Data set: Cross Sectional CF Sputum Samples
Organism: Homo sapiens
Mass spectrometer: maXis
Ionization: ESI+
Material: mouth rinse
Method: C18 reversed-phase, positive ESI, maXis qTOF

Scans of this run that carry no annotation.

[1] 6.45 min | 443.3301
m/z:
110.0193 121.0870 122.1218 137.0834 175.0318 201.8555 239.1635 243.1150 259.1037 267.1070 279.1475 289.2379 307.1627 311.2912 311.3508 312.2284 340.3277 343.2348 403.1775 440.5155 441.0790 441.3128 443.3307
relative abundance:
0.082 0.084 0.093 0.088 0.046 0.041 0.088 0.073 0.076 0.076 0.077 0.036 0.057 0.081 0.085 0.066 0.093 0.093 0.057 0.074 0.060 0.057 1.000

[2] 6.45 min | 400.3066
m/z:
91.0421 107.0655 112.0620 135.0657 148.0026 150.0761 155.0380 186.9917 197.1103 217.0913 233.1422 264.2652 299.0501 310.3589 311.2807 318.1577 343.3232 382.2255 398.4772 400.3084
relative abundance:
0.728 0.901 0.951 0.753 0.309 0.654 0.666 0.593 1.000 0.543 0.630 0.543 0.494 0.333 0.666 0.630 0.420 0.506 0.383 0.753

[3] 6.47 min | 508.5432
m/z:
118.1559 132.0262 160.0663 162.9872 177.0023 184.0620 192.8632 224.0028 244.8417 256.2590 257.2554 257.3119 270.3051 272.9909 276.9400 283.1711 284.2881 285.3028 337.2690 358.9420 374.3461 457.3124 459.7004 464.7865 483.1269 498.1728 506.4553 508.5403
relative abundance:
0.090 0.064 0.072 0.059 0.093 0.067 0.087 0.057 0.071 0.193 0.056 0.068 0.069 0.063 0.082 0.084 0.079 0.064 0.050 0.057 0.087 0.080 0.057 0.072 0.082 0.061 0.056 1.000

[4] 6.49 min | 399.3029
m/z:
112.0938 135.9918 173.0599 174.0813 175.1322 203.1686 213.1379 218.9116 278.1359 283.1413 283.2484 296.2897 297.1629 310.3455 319.1661 321.3148 341.2018 379.3014 384.1408 399.3030
relative abundance:
0.087 0.079 0.053 0.079 0.075 0.072 0.126 0.075 0.053 0.072 0.047 0.085 0.102 0.051 0.066 0.087 0.083 0.085 0.077 1.000

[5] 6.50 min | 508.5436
m/z:
135.1030 158.2056 176.0568 184.0568 184.8884 191.9396 195.0645 200.9615 223.0460 223.0757 230.1562 255.2181 256.2567 256.3118 257.2898 299.1505 318.9921 320.1507 324.1433 325.2466 328.1787 353.7450 365.1306 365.3015 371.2528 380.8284 407.4045 508.5433
relative abundance:
0.084 0.089 0.092 0.081 0.082 0.081 0.093 0.097 0.084 0.081 0.118 0.081 0.180 0.121 0.097 0.109 0.100 0.092 0.093 0.092 0.097 0.092 0.127 0.090 0.089 0.098 0.114 1.000

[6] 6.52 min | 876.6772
m/z:
124.9840 146.9738 173.0797 175.1243 178.1072 184.0621 212.0974 224.0091 226.1535 269.2139 330.9252 337.0890 372.7406 384.0865 457.7170 467.5556 475.8798 476.5479 545.0897 587.5491 601.5284 693.6254 808.5743 816.5765 818.6100 874.6105 874.6580 876.6753
relative abundance:
0.195 0.090 0.083 0.115 0.088 1.000 0.112 0.091 0.098 0.093 0.083 0.094 0.086 0.102 0.099 0.115 0.088 0.098 0.096 0.086 0.114 0.091 0.118 0.178 0.114 0.085 0.237 0.186

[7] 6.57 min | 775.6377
m/z:
85.9107 92.0009 124.9927 132.9737 162.9263 163.9964 165.0011 177.1558 184.0624 185.0650 216.9158 233.1910 255.0718 296.2963 299.1262 304.8261 320.2073 341.3013 361.2697 378.8289 463.1466 466.5497 588.5482 599.4968 605.5511 631.5867 633.5117 771.6076
relative abundance:
0.047 0.062 0.054 0.064 0.058 0.047 0.046 0.053 1.000 0.180 0.058 0.064 0.052 0.068 0.059 0.050 0.057 0.055 0.091 0.047 0.062 0.049 0.066 0.054 0.104 0.051 0.049 0.053

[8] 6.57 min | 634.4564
m/z:
128.0745 135.0728 147.0032 189.0993 195.0811 204.1672 206.8833 218.9173 235.2325 265.2910 268.2997 277.1122 282.2796 302.2044 306.1291 308.9705 333.1671 336.2805 337.1194 345.0866 356.0442 367.1425 522.5798 558.9794 615.6715 626.2923 631.5433 634.4525
relative abundance:
0.153 0.201 0.170 0.170 0.163 0.191 0.177 0.180 0.160 0.187 0.153 0.194 0.174 0.167 0.170 0.191 0.153 0.156 0.229 0.215 0.215 0.174 0.243 0.180 0.201 0.212 0.167 1.000

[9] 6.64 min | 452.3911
m/z:
89.0419 90.0470 104.1175 129.1025 133.0710 134.0741 151.0863 169.1588 171.0075 177.0986 184.0512 195.1074 207.0090 226.8353 239.1388 240.1547 240.2009 267.0780 280.3347 282.9303 311.1406 321.1684 394.8429 397.7477 418.0212 424.1974 449.2793 450.2616
relative abundance:
0.398 0.134 0.202 0.202 1.000 0.151 0.294 0.134 0.113 0.460 0.128 0.196 0.157 0.181 0.799 0.113 0.211 0.125 0.145 0.113 0.148 0.113 0.122 0.140 0.145 0.119 0.107 0.131

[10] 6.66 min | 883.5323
m/z:
184.0647 553.2539 554.2556 555.2596
relative abundance:
0.111 1.000 0.355 0.067

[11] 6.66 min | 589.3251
m/z:
90.9606 104.0486 119.0688 121.0893 131.0207 135.0612 136.0682 155.1644 177.0790 196.8482 200.9444 215.0955 233.1242 260.0969 263.1158 313.2622 336.2876 367.9465 372.2068 376.3180 387.2794 419.1437 451.1479 492.3022 537.3103 587.3033 587.4286 587.5446
relative abundance:
0.082 0.104 0.441 0.071 0.059 0.071 0.066 0.077 0.063 0.068 0.089 0.062 0.068 0.066 0.062 0.087 0.080 0.085 0.081 0.066 0.060 0.078 0.076 0.080 0.066 0.068 0.080 1.000

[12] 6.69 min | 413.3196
m/z:
55.9128 81.0498 97.0439 104.0284 108.0348 109.0872 123.0422 130.9844 135.0267 153.0417 171.0498 172.0475 173.0598 176.0014 177.9983 193.0925 245.1188 257.0697 325.1318 366.4040 410.4918 411.2936 413.3209
relative abundance:
0.046 0.107 0.119 0.099 0.076 0.163 0.074 0.117 0.149 0.113 0.308 0.133 0.095 0.145 0.064 0.085 0.121 0.081 0.083 0.127 0.062 0.046 1.000

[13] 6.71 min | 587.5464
m/z:
169.1150 171.1012 185.0695 199.1647 257.1782 275.1105 280.1455 296.9367 298.1266 299.1160 319.1873 335.2679 360.2014 368.7672 370.1695 388.9716 401.4637 403.9969 422.2470 425.1564 441.3177 463.2238 530.3432 546.7150 569.4433 585.4025 585.4602 587.5493
relative abundance:
0.082 0.061 0.050 0.060 0.052 0.059 0.114 0.070 0.059 0.047 0.053 0.058 0.070 0.047 0.048 0.047 0.053 0.068 0.048 0.057 0.058 0.060 0.052 0.048 0.065 0.052 0.046 1.000

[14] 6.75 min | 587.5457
m/z:
145.0859 171.1064 176.0568 177.0750 196.0542 211.1110 213.1009 222.8826 224.0119 280.1486 295.8723 298.1712 304.1533 309.1208 325.2071 333.8461 336.2150 346.8430 360.1636 365.2368 382.1600 389.2147 429.4958 470.3103 501.2704 530.5079 571.8318 587.5445
relative abundance:
0.057 0.047 0.045 0.052 0.055 0.060 0.088 0.060 0.047 0.044 0.053 0.055 0.060 0.045 0.066 0.057 0.049 0.047 0.041 0.072 0.044 0.050 0.044 0.050 0.050 0.043 0.049 1.000

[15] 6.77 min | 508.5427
m/z:
86.1026 88.0601 100.0579 116.0926 176.2205 180.8772 184.8733 199.0862 211.0390 240.2229 255.2468 256.2550 257.2612 270.0431 274.2803 283.9147 284.2937 296.2350 316.2359 338.1097 397.4113 425.4436 431.1870 448.3534 496.5021 502.3084 506.5411 508.5429
relative abundance:
0.029 0.040 0.060 0.044 0.038 0.035 0.032 0.029 0.056 0.032 0.040 0.199 0.029 0.040 0.038 0.031 0.100 0.033 0.040 0.035 0.038 0.029 0.029 0.031 0.034 0.032 0.041 1.000

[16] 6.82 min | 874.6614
m/z:
86.0766 97.0856 104.0890 124.9881 146.9668 184.0614 204.0646 283.9903 309.2697 375.1730 384.7831 466.5365 509.5237 553.2437 559.5145 562.2560 602.8005 604.5344 749.5110 759.5255 808.5775 815.5912 815.7100 816.5955 817.5916 819.6072 872.6779 874.6691
relative abundance:
0.133 0.168 0.138 0.140 0.210 1.000 0.180 0.194 0.161 0.156 0.135 0.196 0.133 0.173 0.143 0.133 0.154 0.152 0.159 0.133 0.315 0.196 0.152 0.138 0.175 0.199 0.166 0.425

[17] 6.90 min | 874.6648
m/z:
86.0788 123.0973 124.9995 139.1327 145.0524 146.9692 184.0639 185.8764 268.8453 283.9859 319.2193 325.2358 369.4203 423.2607 424.7261 475.2769 519.2519 558.1152 669.6105 670.6220 698.5183 808.6078 813.5862 815.5898 816.6006 817.6060 818.6086 874.6651
relative abundance:
0.093 0.114 0.112 0.097 0.093 0.227 1.000 0.095 0.112 0.188 0.104 0.118 0.095 0.111 0.095 0.093 0.105 0.093 0.093 0.095 0.100 0.109 0.097 0.443 0.146 0.227 0.163 0.385

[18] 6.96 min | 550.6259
m/z:
85.0871 119.0727 133.0540 133.0747 135.0683 157.0374 159.1045 175.0190 211.9264 218.9086 225.0396 242.1090 270.2558 270.3010 282.2822 296.2451 335.0496 353.1245 378.2257 381.1465 412.2417 419.1807 492.5452 504.5427 548.3895 548.5665 548.7667 550.6237
relative abundance:
0.111 0.159 0.123 0.147 0.111 0.131 0.123 0.113 0.121 0.131 0.113 0.125 0.119 0.107 0.099 0.107 0.101 0.105 0.121 0.111 0.117 0.107 0.139 0.113 0.151 0.216 0.107 1.000

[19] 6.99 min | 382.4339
m/z:
90.0508 93.0509 107.0677 123.0686 184.8785 186.2180 197.0463 197.0826 214.2363 216.2458 223.0755 239.1269 243.1029 256.2384 263.0099 274.2438 289.1707 324.3164 324.7160 382.4350
relative abundance:
0.056 0.127 0.103 0.094 0.140 0.155 0.131 0.109 0.088 0.079 0.152 0.124 0.122 0.049 0.155 0.109 0.101 0.176 0.056 1.000

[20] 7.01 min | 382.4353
m/z:
95.0736 109.0455 134.9895 158.1453 158.1774 159.1820 184.8800 186.2108 187.2229 190.1202 194.1185 196.1792 214.2448 243.2948 248.9711 251.0332 264.1166 269.0339 300.2856 310.3064 322.1522 324.3325 333.1378 377.2322 380.2770 382.4359
relative abundance:
0.038 0.076 0.069 0.063 0.070 0.053 0.033 0.060 0.027 0.041 0.050 0.032 0.078 0.059 0.031 0.062 0.044 0.026 0.063 0.031 0.047 0.041 0.070 0.054 0.069 1.000

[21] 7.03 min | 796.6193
m/z:
87.0257 99.0619 106.0641 108.0120 117.0736 184.0624 185.0683 194.9934 265.1680 276.1269 339.2838 341.3008 393.3356 422.8598 506.6927 587.5460 589.5508 605.5559 733.5009 734.4989 793.5784 794.5748 794.6214 796.6177
relative abundance:
0.059 0.047 0.042 0.041 0.057 1.000 0.109 0.057 0.051 0.042 0.042 0.043 0.041 0.042 0.042 0.043 0.051 0.096 0.042 0.074 0.044 0.053 0.040 0.107

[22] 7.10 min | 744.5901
m/z:
133.0838 146.1030 162.0368 184.0619 184.0957 186.0661 205.0857 210.0435 216.9100 221.1260 263.2227 314.9712 337.0992 339.2874 343.7768 386.8610 401.0453 406.6662 430.3407 446.2927 587.5444 601.5038 603.5284 604.5450 667.4836 685.4449 742.4431 744.5869
relative abundance:
0.077 0.086 0.068 1.000 0.079 0.079 0.072 0.064 0.071 0.073 0.079 0.073 0.123 0.071 0.081 0.071 0.073 0.083 0.065 0.077 0.082 0.068 0.088 0.105 0.068 0.066 0.075 0.078

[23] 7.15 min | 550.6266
m/z:
119.0655 136.1009 167.0275 183.0539 184.8781 185.0659 205.1173 230.1232 238.1015 243.8369 256.2451 264.2982 266.9907 281.1346 284.2981 313.0095 331.2906 334.9079 363.3134 377.1883 389.0504 428.2818 438.1749 449.9966 509.5476 533.5852 548.6208 550.6248
relative abundance:
0.054 0.060 0.053 0.101 0.056 0.056 0.059 0.052 0.059 0.067 0.054 0.069 0.064 0.053 0.067 0.067 0.061 0.054 0.052 0.092 0.056 0.070 0.053 0.057 0.090 0.052 0.061 1.000

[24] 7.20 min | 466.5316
m/z:
85.0788 85.0962 86.0896 127.0595 184.8802 214.2392 225.0604 227.1679 242.2758 243.2796 270.3032 275.8560 282.3121 292.9659 298.1333 323.0631 334.7292 345.4005 379.8472 416.8597 423.6573 427.8617 430.4809 438.0245 438.5114 445.8015 458.7889 466.5311
relative abundance:
0.012 0.009 0.014 0.011 0.012 0.027 0.013 0.009 0.052 0.016 0.026 0.013 0.011 0.008 0.009 0.008 0.010 0.009 0.009 0.009 0.009 0.009 0.009 0.010 0.009 0.009 0.009 1.000

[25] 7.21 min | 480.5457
m/z:
47.9450 97.0889 124.9216 133.0654 158.9490 165.9217 170.0444 176.0488 184.8694 194.0938 217.0710 228.2178 233.0666 240.2596 254.2715 267.2600 272.1671 277.1353 284.3030 285.2827 309.1627 337.1003 367.1730 391.9096 428.5075 477.4894 478.5310 480.5451
relative abundance:
0.129 0.112 0.116 0.171 0.110 0.104 0.121 0.141 0.162 0.110 0.116 0.106 0.096 0.104 0.096 0.125 0.121 0.100 0.108 0.098 0.133 0.222 0.119 0.108 0.131 0.102 0.337 1.000

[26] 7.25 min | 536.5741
m/z:
89.0442 90.9569 150.0269 151.0807 153.0543 184.8806 207.1408 215.9975 216.9101 218.0770 237.0993 238.9887 244.7766 270.3110 281.2928 282.2708 284.2847 284.3269 293.1975 298.8341 299.1125 399.1964 492.5429 493.5561 521.5853 523.1483 534.5545 536.5728
relative abundance:
0.042 0.043 0.044 0.039 0.038 0.043 0.048 0.043 0.066 0.043 0.046 0.044 0.048 0.069 0.043 0.201 0.125 0.041 0.039 0.040 0.043 0.043 0.046 0.063 0.039 0.039 0.074 1.000

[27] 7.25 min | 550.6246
m/z:
158.9491 169.0271 175.0321 179.0955 184.8768 187.9366 218.9160 227.0871 231.1858 242.8365 254.2788 276.1164 281.1277 282.2722 284.2764 298.3460 299.0610 299.3350 335.2861 406.8589 416.2959 495.2136 508.5407 509.5370 513.3551 522.5800 548.5741 550.6281
relative abundance:
0.061 0.084 0.068 0.082 0.068 0.064 0.090 0.080 0.073 0.069 0.064 0.094 0.069 0.125 0.066 0.203 0.076 0.066 0.078 0.073 0.065 0.084 0.108 0.074 0.066 0.084 0.149 1.000

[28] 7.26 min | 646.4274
m/z:
205.0716 587.2220 643.2911 644.2936 646.4194
relative abundance:
0.052 0.049 1.000 0.782 0.115

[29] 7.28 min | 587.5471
m/z:
133.0494 139.0224 162.0418 163.0938 181.0401 181.0749 191.0645 238.9855 242.8456 249.8756 253.0691 294.9905 300.7925 310.1141 310.8217 313.1955 332.3838 438.2991 479.2590 487.3176 489.4131 499.1228 533.3043 537.7529 550.7986 584.5943 585.4763 587.5451
relative abundance:
0.091 0.100 0.120 0.103 0.105 0.073 0.084 0.100 0.073 0.066 0.118 0.100 0.093 0.122 0.091 0.081 0.110 0.122 0.084 0.106 0.073 0.078 0.079 0.073 0.071 0.076 0.106 1.000

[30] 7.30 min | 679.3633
m/z:
150.0536 162.0342 215.1335 223.0450 226.9389 231.0647 253.2620 271.1958 279.1059 297.1215 335.1735 335.2203 336.1798 346.8576 404.7321 453.1191 475.8357 509.1826 510.1840 565.2459 565.3115 621.3093 621.3695 622.3146 623.3057 627.1531 643.2916 677.3755
relative abundance:
0.139 0.130 0.164 0.313 0.162 0.206 0.130 0.370 0.410 0.313 0.842 0.141 0.231 0.139 0.137 0.422 0.172 0.685 0.248 0.641 0.134 0.469 0.200 0.229 0.269 0.160 1.000 0.177

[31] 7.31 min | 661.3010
m/z:
99.0638 101.0846 115.0984 140.0910 159.0668 177.0605 215.1334 242.8456 245.1031 246.1437 251.0775 259.2288 279.1118 329.2308 332.3765 334.1475 335.1629 337.1631 353.1915 509.1707 527.3575 547.3413 643.2876 644.2950 645.3073 646.3144 659.2670 659.4583
relative abundance:
0.104 0.085 0.086 0.082 0.083 0.105 0.089 0.094 0.082 0.082 0.085 0.092 0.083 0.089 0.081 0.114 0.079 0.082 0.091 0.094 0.097 0.088 1.000 0.395 0.165 0.086 0.100 0.260

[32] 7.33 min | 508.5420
m/z:
83.0687 97.0868 134.9872 140.9771 156.0869 171.9263 175.0950 191.0204 191.0973 211.1454 225.1824 228.2446 242.2602 251.1150 256.2568 284.2876 297.2446 305.0202 320.7621 326.3368 335.3584 340.3424 357.6660 419.2533 485.0685 505.5337 506.5232 508.5432
relative abundance:
0.053 0.048 0.040 0.061 0.035 0.039 0.038 0.052 0.035 0.040 0.035 0.041 0.047 0.043 0.127 0.106 0.043 0.040 0.035 0.038 0.044 0.035 0.035 0.038 0.044 0.040 0.040 1.000

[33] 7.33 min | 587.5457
m/z:
141.8969 158.9012 162.8931 191.0011 200.0913 209.0648 213.2449 215.0720 237.0714 253.0530 282.2684 284.8057 292.2242 297.1863 299.1396 361.1786 375.2001 385.2982 462.7953 474.3448 489.3730 490.3146 533.3221 538.5225 581.9532 585.3534 585.5121 587.5443
relative abundance:
0.083 0.080 0.103 0.070 0.066 0.070 0.080 0.073 0.062 0.090 0.080 0.067 0.083 0.074 0.066 0.062 0.084 0.072 0.079 0.066 0.090 0.094 0.100 0.084 0.080 0.077 0.076 1.000

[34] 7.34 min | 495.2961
m/z:
86.0821 100.0915 104.9509 111.0603 133.0332 158.9488 173.1249 177.0894 242.2386 250.0765 256.2576 270.2637 282.3018 332.1769 346.7833 363.1898 364.1945 379.8391 422.7162 436.9637 448.8619 476.1389 479.5266 481.3759 492.5433 493.3447 493.5487 495.2974
relative abundance:
0.039 0.041 0.038 0.042 0.038 0.038 0.037 0.044 0.063 0.039 0.042 0.040 0.035 0.037 0.037 0.057 0.048 0.048 0.038 0.040 0.036 0.038 0.037 0.040 0.224 0.041 0.127 1.000

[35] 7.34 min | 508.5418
m/z:
95.0658 109.0870 121.0476 125.0571 133.0480 133.0882 162.0316 165.0162 177.0762 179.0925 184.8845 228.2116 256.2549 262.2621 270.3030 281.9078 284.2884 313.3183 326.3297 328.9890 337.1008 390.1089 400.2849 456.4155 457.2866 469.3659 506.5169 508.5422
relative abundance:
0.046 0.041 0.039 0.044 0.045 0.042 0.037 0.038 0.039 0.046 0.042 0.037 0.091 0.048 0.044 0.051 0.076 0.042 0.039 0.054 0.040 0.038 0.042 0.040 0.044 0.048 0.047 1.000

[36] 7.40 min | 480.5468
m/z:
114.0046 131.1367 181.0828 226.9427 231.2247 241.1291 242.2757 256.2543 256.2883 257.2965 259.1518 262.7936 282.2718 301.1406 325.1672 333.1922 337.0972 346.9722 349.1753 373.4387 377.0006 413.2669 414.2698 419.4773 423.1946 445.2137 478.5337 480.5487
relative abundance:
0.052 0.041 0.046 0.046 0.045 0.042 0.045 0.042 0.060 0.044 0.046 0.046 0.043 0.046 0.046 0.042 0.045 0.050 0.047 0.051 0.043 0.062 0.042 0.068 0.052 0.042 0.073 1.000

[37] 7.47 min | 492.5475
m/z:
87.9610 90.9548 130.1073 142.9242 148.0994 158.9501 158.9649 184.8748 186.8993 202.8878 232.0446 242.8401 243.2855 244.8384 249.0640 252.8800 270.3099 289.2075 305.1166 306.1259 317.7642 323.1270 361.1884 362.1872 417.2566 464.5204 490.5168 492.5476
relative abundance:
0.170 0.126 0.128 0.158 0.145 0.154 0.145 0.217 0.124 0.151 0.145 0.217 0.128 0.138 0.273 0.184 0.128 0.145 0.336 0.133 0.149 0.138 0.566 0.282 0.308 0.189 0.263 1.000

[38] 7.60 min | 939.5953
m/z:
162.0370 184.0596 190.9686 216.9120 219.1115 298.9649 306.1573 326.9160 352.8894 522.5920 527.2943 528.3050 564.2192 565.2249 582.2373 598.7336 619.2733 637.2954 638.3056 639.4144 640.4220 695.3596 731.4067 749.4078 750.4306 874.6606 879.6000 939.5922
relative abundance:
0.103 0.100 0.099 0.102 0.096 0.158 0.097 0.103 0.106 0.141 0.207 0.295 0.137 0.099 0.129 0.111 0.100 0.126 0.211 0.178 0.117 0.137 0.103 0.115 0.207 0.166 0.112 1.000

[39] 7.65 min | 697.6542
m/z:
87.0275 89.0385 96.9146 98.9016 101.0406 133.9659 147.0007 214.1082 226.9408 227.1978 280.2548 292.2516 305.1003 311.2914 322.8843 360.3169 361.3245 361.3754 362.3029 362.3333 368.7935 379.8277 379.8664 405.1841 429.8293 490.8036 502.4948 526.9421
relative abundance:
0.057 0.063 0.071 0.067 0.059 0.077 0.057 0.073 0.102 0.060 0.066 0.065 0.057 0.066 0.058 1.000 0.185 0.072 0.100 0.066 0.072 0.057 0.058 0.058 0.057 0.059 0.059 0.063

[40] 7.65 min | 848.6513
m/z:
101.0406 108.9106 111.1023 124.9838 132.9747 160.2072 164.9780 169.1485 178.1175 184.0629 315.2710 317.8920 437.8662 448.8116 509.3149 509.3538 510.3144 515.4015 589.8352 661.5970 664.5641 699.0326 708.7368 782.5634 789.5756 791.5890 810.5896 822.6326
relative abundance:
0.105 0.069 0.077 0.073 0.073 0.101 0.082 0.070 0.102 1.000 0.097 0.070 0.076 0.070 0.106 0.091 0.074 0.091 0.072 0.074 0.070 0.072 0.077 0.088 0.172 0.118 0.078 0.098

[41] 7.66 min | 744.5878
m/z:
109.0912 146.9645 158.9557 162.0317 179.0793 184.0613 185.0614 216.9130 226.9371 270.9647 307.2674 324.2897 341.2932 342.8632 346.8687 352.8814 363.2901 371.8501 401.0730 405.8286 406.9507 410.4709 413.9140 428.8489 455.0280 466.5194 545.4462 603.5344
relative abundance:
0.149 0.090 0.111 0.107 0.090 1.000 0.128 0.126 0.090 0.169 0.111 0.096 0.115 0.107 0.107 0.094 0.094 0.126 0.107 0.126 0.100 0.111 0.094 0.092 0.096 0.088 0.107 0.098

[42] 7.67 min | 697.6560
m/z:
121.0852 146.9673 158.9493 186.0257 190.0103 216.9163 218.9148 226.9391 232.1332 259.9180 270.9718 289.9019 296.9988 298.0275 298.8517 330.9471 336.9332 339.1013 360.3192 361.3195 361.3724 372.8983 466.8555 519.7715 527.1578 559.5023 586.6641 658.7059
relative abundance:
0.125 0.113 0.103 0.142 0.144 0.132 0.113 0.113 0.161 0.109 0.105 0.109 0.117 0.107 0.167 0.119 0.107 0.111 1.000 0.280 0.105 0.146 0.105 0.119 0.142 0.125 0.119 0.159

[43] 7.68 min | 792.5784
m/z:
109.0832 111.1006 135.1031 139.1305 140.1290 146.9677 164.0757 179.1649 184.0624 185.0650 263.2296 264.8254 341.3098 354.2915 385.7599 467.8353 484.8292 498.6931 591.5566 594.7869 601.5196 603.5095 605.5499 606.5508 606.6094 607.5576 734.5107 792.5815
relative abundance:
0.147 0.099 0.099 0.093 0.083 0.192 0.105 0.101 0.522 0.101 0.113 0.098 0.177 0.096 0.099 0.090 0.090 0.086 0.104 0.098 0.191 0.119 1.000 0.285 0.123 0.150 0.101 0.098

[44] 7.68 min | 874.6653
m/z:
47.0432 48.0539 98.9671 128.9379 146.9673 158.9493 184.0619 186.0691 200.1087 216.9104 226.9485 298.0137 342.3415 438.9703 491.3687 626.5223 634.6491 657.8439 671.6411 792.5872 808.5789 809.5856 815.6066 816.6019 817.5876 817.6335 819.6125 874.6691
relative abundance:
0.134 0.139 0.134 0.201 0.116 0.123 1.000 0.146 0.120 0.130 0.201 0.118 0.148 0.120 0.157 0.123 0.113 0.130 0.125 0.132 0.169 0.238 0.183 0.130 0.241 0.169 0.192 0.322

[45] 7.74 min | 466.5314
m/z:
80.9298 86.0785 109.0538 134.9863 141.0102 167.1608 184.8828 199.9339 214.2397 220.1013 231.9358 236.0686 242.2140 242.2753 243.2825 261.0050 261.9018 268.3009 270.3066 272.3277 284.8562 318.6616 320.1467 331.2972 337.7437 359.8011 396.8600 466.5323
relative abundance:
0.022 0.029 0.029 0.020 0.020 0.021 0.025 0.023 0.022 0.024 0.029 0.020 0.020 0.113 0.020 0.026 0.023 0.023 0.036 0.021 0.027 0.022 0.028 0.021 0.028 0.020 0.021 1.000

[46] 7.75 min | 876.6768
m/z:
81.0515 121.0565 146.9671 175.0214 184.0627 185.0709 200.9331 216.9145 226.9401 262.9388 266.8408 268.0014 337.1010 444.7567 485.8791 558.7911 600.5142 614.5963 638.8462 661.7383 697.8767 724.4775 738.7693 820.6292 822.6439 868.6197 874.6730 876.6800
relative abundance:
0.125 0.121 0.111 0.097 1.000 0.103 0.123 0.165 0.097 0.115 0.093 0.109 0.128 0.121 0.105 0.111 0.101 0.119 0.095 0.097 0.123 0.103 0.132 0.093 0.093 0.093 0.099 0.103

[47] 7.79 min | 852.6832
m/z:
72.0117 134.9896 184.0626 185.0625 226.9506 264.2525 272.8463 272.9646 284.0114 302.0557 303.8793 339.0127 422.0588 422.7983 477.1940 527.8142 571.0759 577.5120 578.5108 618.7432 668.7372 670.6252 724.4778 790.5776 792.5855 807.5251 807.9805 810.0409
relative abundance:
0.060 0.046 1.000 0.103 0.075 0.051 0.043 0.042 0.048 0.048 0.044 0.047 0.041 0.042 0.049 0.061 0.055 0.045 0.052 0.044 0.054 0.044 0.043 0.043 0.041 0.044 0.044 0.043

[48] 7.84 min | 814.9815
m/z:
117.0735 137.1161 144.0507 148.9208 168.0514 184.0615 185.0690 204.0762 256.0696 274.0863 284.2794 292.0945 337.2616 338.2664 339.2836 340.2816 340.3463 366.1367 600.6487 627.5513 630.6184 631.6164 680.5818 705.9083 754.9422 811.6414 812.6014 812.6633
relative abundance:
0.138 0.108 0.150 0.132 0.146 1.000 0.114 0.182 0.116 0.118 0.108 0.190 0.110 0.106 0.138 0.116 0.112 0.172 0.124 0.140 0.222 0.178 0.130 0.120 0.110 0.136 0.361 0.120

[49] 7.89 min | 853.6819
m/z:
184.0605 184.1077 185.0627 211.2379 233.0118 242.1397 410.1530 446.9604 511.1858 555.7875 591.6808 608.7652 622.7646 640.6612 643.1290 653.6882 657.6179 657.6892 658.6327 674.7443 690.6640 702.6162 762.6795 788.8231 808.0049 809.0054 816.9918 850.0537
relative abundance:
1.000 0.116 0.133 0.140 0.076 0.116 0.080 0.109 0.067 0.088 0.078 0.121 0.073 0.066 0.067 0.083 0.088 0.067 0.074 0.076 0.100 0.078 0.085 0.109 0.097 0.080 0.071 0.083
